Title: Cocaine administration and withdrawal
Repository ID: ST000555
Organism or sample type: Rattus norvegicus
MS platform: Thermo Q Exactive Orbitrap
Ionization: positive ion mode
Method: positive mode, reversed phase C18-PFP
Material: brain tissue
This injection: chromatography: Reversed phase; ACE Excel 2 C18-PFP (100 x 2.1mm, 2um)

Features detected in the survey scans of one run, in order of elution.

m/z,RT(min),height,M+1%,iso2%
274.1,6.03,7.0e4,-,-
249.0,6.03,3.9e4,-,-
259.0,6.03,3.9e4,-,-
262.2,6.03,3.8e4,-,-
552.3,6.03,2.9e4,-,-
322.9,6.03,2.8e4,-,-
593.7,6.03,2.8e4,-,-
300.7,6.03,1.1e5,-,-
262.9,6.03,8.6e4,-,-
314.8,6.03,7.5e4,-,-
313.0,6.03,6.3e4,-,-
607.5,6.03,5.4e4,-,-
287.6,6.03,4.9e4,-,-
326.1,6.03,4.6e4,-,-
192.1,6.03,3.2e4,-,-
605.4,6.03,3.2e4,-,-
312.0,6.03,3.1e4,-,-
534.3,6.03,2.9e4,-,-
229.0,6.04,4.4e4,-,-
532.3,6.04,3.7e4,-,-
428.5,6.04,3.5e4,-,-
286.2,6.04,3.5e4,-,-
258.0,6.04,2.8e4,-,-
254.2,6.05,4.6e4,-,-
227.1,6.05,3.0e4,-,-
300.1,6.05,7.7e4,-,-
191.2,6.05,3.4e4,-,-
408.6,6.05,3.3e4,-,-
642.2,6.06,7.1e4,-,-
200.1,6.06,6.7e4,-,-
376.1,6.06,3.4e4,-,-
691.2,6.07,3.4e4,-,-
412.9,6.08,7.3e4,-,-
415.0,6.08,4.3e4,-,-
604.4,6.08,4.3e4,-,-
602.4,6.08,3.9e4,-,-
606.4,6.08,3.8e4,-,-
233.1,6.08,3.4e4,-,-
405.1,6.08,3.2e4,-,-
411.0,6.08,1.2e5,-,-
855.6,6.08,5.0e4,62,-
412.4,6.08,4.9e4,-,-
591.3,6.08,4.2e4,-,-
414.1,6.08,4.2e4,-,-
404.5,6.08,3.7e4,-,-
638.2,6.09,1.2e5,59,-
846.5,6.09,8.0e4,59,-
609.4,6.09,6.6e4,-,-
593.3,6.09,3.8e4,-,-
402.4,6.09,3.7e4,-,-
592.3,6.09,2.8e4,-,-
596.3,6.09,2.8e4,-,-
897.5,6.10,3.7e4,-,-
658.2,6.10,3.2e4,66,-
664.5,6.10,3.2e4,-,-
922.5,6.11,8.5e4,62,-
288.7,6.11,7.7e4,-,-
637.5,6.11,6.0e4,-,-
612.3,6.11,4.2e4,-,-
896.5,6.11,3.9e4,-,-
643.2,6.11,3.2e4,-,-
985.7,6.11,2.9e4,-,-
899.5,6.11,2.8e4,-,-
338.4,6.12,5.8e4,-,-
986.1,6.13,3.5e4,92,-
700.2,6.15,3.9e4,47,-
315.1,6.15,2.9e4,-,-
690.2,6.16,5.7e4,-,-
423.1,6.16,3.8e4,-,-
286.2,6.16,2.9e4,-,-
898.5,6.17,4.6e4,-,-
368.7,6.17,3.5e4,-,-
314.0,6.19,5.5e4,-,-
610.3,6.20,5.7e4,-,-
234.1,6.20,5.4e4,-,-
313.1,6.20,4.4e4,-,-
670.3,6.20,3.1e4,-,-
285.0,6.20,3.0e4,-,-
141.2,6.20,6.9e4,-,-
267.1,6.20,3.1e4,-,-
924.5,6.20,2.9e4,-,-
155.1,6.22,1.1e5,-,-
96.0,6.22,5.7e4,-,-
218.1,6.22,4.8e4,-,-
256.2,6.22,4.5e4,-,-
281.1,6.22,3.9e4,-,-
248.0,6.22,3.0e4,-,-
268.0,6.22,5.1e4,-,-
641.2,6.22,3.5e4,-,-
204.1,6.23,5.3e4,-,-
423.2,6.24,5.0e4,35,-
297.0,6.24,3.1e4,-,-
101.2,6.25,8.2e4,-,-
105.1,6.25,6.6e4,-,-
388.2,6.25,3.2e4,-,-
266.0,6.25,3.2e4,-,-
314.9,6.25,2.8e4,-,-
174.1,6.25,8.7e4,-,-
278.9,6.25,4.4e4,-,-
318.8,6.25,3.3e4,-,-
